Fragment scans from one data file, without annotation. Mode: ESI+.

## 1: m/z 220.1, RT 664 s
# m/z;intensità
90.0;18
102.1;6
108.8;4
117.1;5
119.0;11
130.0;7
133.0;5
135.0;5
144.9;4
149.0;3
158.9;5
161.0;14
162.1;3
163.1;7
172.8;3
175.0;9
175.9;9
184.0;7
190.8;6
192.8;5
201.0;100
202.0;49
203.0;27
203.9;4

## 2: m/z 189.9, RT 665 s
# m/z;intensità
112.0;26
128.9;57
129.9;13
143.0;5
144.0;5
154.0;11
171.0;25
172.0;100
173.0;15

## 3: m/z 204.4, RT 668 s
# m/z;intensità
75.9;8
86.1;22
88.0;6
91.0;7
112.8;7
116.0;8
126.0;13
129.0;15
130.1;26
131.9;12
133.1;8
134.0;8
143.0;31
144.1;11
145.0;9
146.9;16
149.1;6
156.9;19
158.0;45
159.0;14
161.1;14
162.1;8
169.0;8
174.9;10
176.2;7
183.1;12
183.9;8
185.0;58
186.0;100
187.0;74
188.0;33
189.1;7
192.0;63
192.8;16
194.5;12
195.0;5

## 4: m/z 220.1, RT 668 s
# m/z;intensità
90.0;15
102.0;6
117.0;4
119.0;12
130.0;5
133.0;5
145.0;6
150.0;3
159.0;4
160.0;4
161.0;8
162.1;5
163.0;7
173.0;7
173.9;7
174.9;10
176.0;11
184.0;8
190.9;5
201.0;100
202.0;55
203.0;24
204.2;6

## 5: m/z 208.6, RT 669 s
# m/z;intensità
70.0;5
84.0;7
95.1;4
96.0;17
106.9;8
121.0;5
123.0;13
125.0;11
135.9;5
137.1;16
138.0;4
139.0;8
140.0;30
148.0;3
149.0;15
150.0;8
151.0;8
153.1;4
161.9;11
163.0;8
164.0;6
165.0;6
166.0;30
166.9;22
173.0;14
180.2;14
181.0;33
184.8;22
187.5;5
189.9;74
191.0;100
191.9;16
193.0;4
198.9;5
199.5;9
200.2;5

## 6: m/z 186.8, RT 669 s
# m/z;intensità
60.1;7
88.0;7
115.0;3
115.9;7
121.9;5
126.9;21
128.0;14
130.1;13
131.1;5
140.0;6
143.0;5
144.9;7
158.0;5
159.0;5
167.9;36
168.9;100
170.0;3
176.9;5

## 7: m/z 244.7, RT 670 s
# m/z;intensità
86.0;13
111.9;14
113.0;3
115.0;5
116.1;6
118.0;4
128.0;4
129.0;6
147.1;3
154.9;3
157.0;11
158.0;10
170.9;5
173.0;4
175.0;12
181.1;7
184.0;5
185.0;14
198.0;17
199.0;10
200.0;15
203.0;11
209.1;9
214.0;8
216.0;6
217.0;10
220.7;6
226.1;63
227.0;100
228.0;34
234.8;10
235.5;3

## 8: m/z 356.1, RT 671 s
# m/z;intensità
175.0;4
185.1;3
209.0;4
227.1;5
240.0;6
264.0;4
265.0;47
266.8;9
267.9;4
271.9;4
273.9;58
274.6;5
284.9;11
294.8;4
296.0;3
310.0;3
311.1;5
325.2;4
337.1;22
338.0;100
339.1;38
340.0;7
346.0;16
346.7;4

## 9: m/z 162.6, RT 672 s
# m/z;intensità
101.9;23
120.1;4
143.9;100
144.9;26

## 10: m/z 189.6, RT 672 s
# m/z;intensità
112.0;24
128.9;65
130.0;13
142.9;5
144.0;5
154.0;13
171.0;28
172.0;100
173.0;13

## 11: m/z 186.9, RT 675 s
# m/z;intensità
60.0;5
88.0;5
116.0;8
121.9;4
126.9;13
127.9;11
130.0;10
131.0;3
140.0;4
141.0;3
143.0;3
145.0;6
158.0;4
159.1;3
168.0;29
169.0;100
170.0;4

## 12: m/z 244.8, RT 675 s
# m/z;intensità
86.0;17
112.1;4
113.0;4
115.1;4
120.0;3
128.0;6
129.1;6
141.0;7
154.9;6
155.9;6
157.0;15
158.0;18
171.0;8
173.1;3
175.0;14
179.0;4
181.1;7
184.9;14
198.0;11
199.1;9
200.0;16
201.0;5
202.0;4
203.0;12
209.0;17
214.0;10
215.0;4
215.9;5
217.0;16
226.1;24
227.0;100
228.0;54
235.7;11

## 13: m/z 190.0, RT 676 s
# m/z;intensità
111.9;24
128.9;55
129.9;16
142.9;5
144.0;6
154.0;13
171.0;22
172.0;100
173.1;21

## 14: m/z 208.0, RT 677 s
# m/z;intensità
73.2;5
107.0;4
111.1;9
119.2;4
121.0;6
122.1;4
122.9;25
130.9;27
133.0;7
136.0;7
137.1;20
139.0;3
139.9;34
147.3;10
149.0;17
150.1;9
151.0;4
151.9;4
161.0;11
162.0;18
163.0;7
165.1;6
165.9;22
166.8;13
173.4;3
177.1;6
179.1;10
180.0;8
181.0;8
184.8;30
187.1;4
189.0;100
189.9;75
191.0;44
198.2;7
199.3;3

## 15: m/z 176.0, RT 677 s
# m/z;intensità
60.0;28
72.0;4
115.0;7
116.0;21
128.9;5
130.0;34
131.0;3
132.0;13
133.0;4
134.0;3
157.0;95
158.0;75
158.9;100

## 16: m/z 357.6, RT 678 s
# m/z;intensità
207.0;8
223.1;17
226.1;8
228.1;7
242.6;9
253.2;9
260.1;9
267.2;15
268.9;32
270.3;10
272.0;8
272.6;18
273.2;9
276.0;7
276.7;11
284.8;10
287.0;43
289.1;20
292.9;8
297.0;24
298.0;24
301.1;12
310.9;47
312.1;9
313.1;15
315.0;14
327.1;12
328.4;19
329.1;9
330.0;10
338.3;28
339.1;100
340.1;70
341.0;20
347.9;21
354.2;18

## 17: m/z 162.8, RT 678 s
# m/z;intensità
101.9;25
104.9;4
107.0;4
119.9;5
143.9;100
144.9;29

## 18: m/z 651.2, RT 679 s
# m/z;intensità
308.0;15
309.1;13
325.0;11
351.2;30
365.2;27
369.2;18
443.1;21
443.7;10
470.1;17
471.0;24
478.4;31
488.0;14
489.0;11
490.2;14
505.2;12
507.1;17
508.1;36
522.1;10
523.1;13
535.3;26
550.1;10
552.1;21
560.2;10
568.3;10
575.1;18
589.1;16
590.2;34
591.3;12
603.3;15
604.2;38
605.1;22
606.1;14
631.4;19
632.2;100
633.3;88
634.3;18

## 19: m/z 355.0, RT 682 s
# m/z;intensità
174.0;9
263.9;10
264.7;4
273.0;17
273.7;8
336.0;12
337.0;100
337.9;18
338.9;4
345.1;4

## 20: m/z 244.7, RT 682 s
# m/z;intensità
86.0;9
112.0;20
113.0;4
115.9;14
118.0;9
129.1;5
141.1;3
156.0;4
157.0;5
158.0;10
168.9;4
171.0;5
173.1;3
175.0;10
181.0;4
185.0;11
198.0;16
199.1;5
200.0;13
202.9;13
208.9;5
214.2;6
216.1;7
216.9;8
220.9;5
226.1;100
227.0;82
228.1;24

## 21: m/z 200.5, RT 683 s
# m/z;intensità
88.0;8
102.0;9
116.0;5
129.0;15
140.0;4
145.0;11
154.1;5
154.9;15
159.0;19
170.0;50
172.0;6
173.0;6
176.8;5
182.0;29
183.0;77
190.9;100
191.5;9

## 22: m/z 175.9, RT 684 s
# m/z;intensità
60.0;27
72.0;3
115.0;7
116.0;25
129.0;4
130.0;30
131.0;3
132.0;19
133.0;5
133.9;3
157.0;100
158.0;65
159.0;73

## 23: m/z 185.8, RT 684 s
# m/z;intensità
60.1;4
105.0;8
122.0;4
125.0;4
126.9;12
127.9;6
130.1;11
138.9;6
140.1;4
140.9;3
142.0;3
143.8;6
149.0;5
157.0;14
166.9;100
167.9;31
169.1;12

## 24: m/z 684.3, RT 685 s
# m/z;intensità
341.0;55
342.1;41
401.0;12
427.2;16
429.1;64
445.2;10
503.0;34
504.1;16
512.0;32
512.9;17
521.0;18
523.1;12
527.1;100
528.1;29
537.2;10
543.1;30
555.2;10
563.0;12
564.0;9
565.1;22
568.0;10
585.3;14
592.9;19
623.0;18
624.1;14
625.3;13
637.1;31
638.2;20
639.2;16
640.2;17
641.3;9
647.1;9
664.7;37
665.4;59
666.2;65
667.3;35

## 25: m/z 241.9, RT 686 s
# m/z;intensità
84.0;4
111.9;6
128.0;10
129.0;6
144.1;6
150.8;13
152.9;6
171.0;6
172.1;4
180.9;26
181.9;4
195.0;5
196.0;29
197.0;7
198.0;5
200.0;7
211.9;4
213.1;4
223.0;19
224.0;26
225.0;100
233.0;4

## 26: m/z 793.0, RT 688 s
# m/z;intensità
380.9;14
450.0;10
451.1;36
469.2;9
510.1;20
510.7;20
511.3;42
527.2;63
528.0;19
550.1;11
570.5;8
610.0;9
612.1;10
612.9;31
630.1;21
631.2;26
660.3;22
663.1;29
670.1;9
673.2;54
674.4;11
679.4;19
704.1;9
726.1;10
732.2;26
733.4;12
747.2;47
747.8;12
748.3;9
751.6;9
755.5;9
768.1;9
773.5;78
774.2;100
775.1;100
776.5;13

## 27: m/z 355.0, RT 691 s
# m/z;intensità
173.9;15
225.1;4
264.0;33
264.7;14
272.9;36
273.6;7
274.1;6
284.9;3
293.9;3
336.1;15
337.0;100
338.1;18
339.1;3
345.0;8

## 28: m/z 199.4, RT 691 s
# m/z;intensità
85.0;8
88.1;4
102.0;5
105.0;3
109.0;6
111.0;20
114.0;4
129.0;7
153.0;10
154.0;10
155.0;17
156.1;4
157.9;100
163.1;5
169.9;26
171.0;5
175.9;5
176.9;4
180.0;4
181.0;49
182.0;16
183.0;38
191.0;47

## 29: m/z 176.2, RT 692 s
# m/z;intensità
60.0;32
72.0;4
112.1;4
115.0;6
116.0;28
128.9;4
130.0;39
130.9;5
132.0;6
133.0;5
148.9;10
157.0;100
158.0;78
158.9;96

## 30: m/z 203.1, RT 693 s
# m/z;intensità
86.0;21
94.1;3
98.1;5
99.9;5
112.9;5
116.2;12
118.0;26
128.1;5
129.1;14
132.0;15
142.0;6
142.9;29
147.0;6
156.9;30
158.1;24
158.9;8
174.0;3
175.0;9
184.0;13
184.9;100
186.1;16

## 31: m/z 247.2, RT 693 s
# m/z;intensità
86.0;10
115.1;3
115.9;3
118.0;54
129.0;4
130.1;6
132.0;3
133.0;9
146.9;15
148.1;12
156.9;4
158.1;4
159.0;3
170.0;3
171.0;5
174.9;3
186.0;5
186.9;4
200.0;9
200.9;17
202.0;18
203.0;4
204.0;6
211.0;13
211.9;6
218.0;4
219.0;4
228.0;26
229.0;100
230.0;43
231.0;8
237.4;4
238.4;3

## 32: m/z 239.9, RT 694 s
# m/z;intensità
84.0;13
111.0;8
123.0;7
125.9;12
128.1;40
144.1;15
148.0;7
149.0;8
151.1;10
152.0;7
153.0;6
155.1;6
167.0;7
168.9;7
179.1;14
180.0;10
181.0;13
182.1;6
193.0;26
194.0;38
195.0;69
196.0;100
197.0;11
197.9;19
203.0;9
208.9;21
210.1;12
211.1;15
211.9;7
215.8;14
216.9;11
220.9;76
221.9;74
222.9;56
230.2;6
230.9;11

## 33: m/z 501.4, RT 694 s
# m/z;intensità
159.0;14
251.0;8
321.0;23
322.9;9
329.0;7
329.8;4
338.1;7
339.0;5
354.0;10
355.1;5
365.0;100
366.0;5
368.1;4
371.0;8
371.9;5
380.1;5
381.0;14
382.3;4
383.0;13
384.1;4
385.1;7
386.2;4
387.1;6
411.1;4
413.0;5
418.9;4
440.1;7
441.1;10
455.1;7
456.1;8
457.1;5
458.0;5
464.3;5
482.2;33
483.2;35
484.1;16

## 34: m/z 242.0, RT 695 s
# m/z;intensità
84.0;7
112.0;6
128.0;13
129.0;9
144.0;5
150.9;11
152.9;5
170.9;7
180.9;14
182.0;5
195.1;4
196.0;31
197.0;8
198.1;6
199.9;3
212.1;5
222.9;17
224.0;21
225.0;100

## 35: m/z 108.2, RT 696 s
# m/z;intensità
60.1;9
61.0;16
67.1;33
79.0;100
80.1;21
81.0;24
85.1;18
89.1;6
91.0;35
91.9;8
93.1;3
98.6;6

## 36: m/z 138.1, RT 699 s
# m/z;intensità
81.0;31
81.9;8
93.9;14
95.0;48
96.0;3
109.0;15
110.1;10
118.9;16
119.9;17
120.9;100

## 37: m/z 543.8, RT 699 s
# m/z;intensità
329.9;10
341.1;14
351.3;16
353.1;11
362.2;10
363.1;54
364.1;26
365.1;12
371.6;20
377.1;15
381.0;56
387.3;17
394.8;11
396.1;10
407.1;13
423.0;15
425.4;18
426.2;31
428.3;14
429.3;17
452.9;22
453.7;14
462.2;13
475.0;11
481.8;17
482.7;14
484.2;11
497.2;16
498.1;35
500.3;12
514.2;12
521.6;17
524.2;66
525.2;100
526.1;55
527.2;30

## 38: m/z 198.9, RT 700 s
# m/z;intensità
84.9;9
109.0;5
110.0;3
111.0;4
114.0;6
137.9;4
151.9;5
153.0;8
154.0;55
155.0;8
155.9;6
156.9;3
157.9;9
162.9;28
170.1;5
179.9;100
180.9;38
182.0;4

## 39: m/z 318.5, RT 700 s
# m/z;intensità
116.1;7
129.2;6
132.0;6
146.0;12
147.0;31
148.0;15
158.0;21
182.0;7
187.0;20
188.0;7
189.0;32
190.1;13
201.0;11
202.0;5
203.0;5
204.0;31
213.1;7
228.0;14
229.1;24
247.0;5
255.0;6
258.1;9
259.1;14
261.0;6
271.3;7
272.0;19
273.0;17
274.1;8
282.1;10
283.0;8
299.2;35
300.1;100
301.0;93
302.1;8
303.0;9
308.6;12

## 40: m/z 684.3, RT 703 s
# m/z;intensità
324.0;13
325.0;14
338.2;14
340.0;12
340.9;64
342.0;52
429.0;42
430.2;18
444.9;12
486.0;12
486.7;41
503.0;52
504.1;29
504.9;17
511.9;66
512.8;20
527.2;100
528.1;20
543.2;39
553.9;10
555.1;11
565.1;17
585.2;10
592.9;12
593.4;13
623.0;15
625.2;10
636.8;34
637.9;29
639.0;11
640.1;13
647.8;13
648.8;55
665.2;56
666.3;52
667.1;40

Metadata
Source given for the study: Data from multiple bacteria
MS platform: LTQ FT
Preparation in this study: Direct infusion of bacterial extracts or nanoDESI-MS/MS sampling from agar cultures on LTQ FT instrument.
Method: nanoDESI-MS/MS direct sampling
Medium: ISP2 agar
Title: Molecular networking as a dereplication strategy -Figure 4
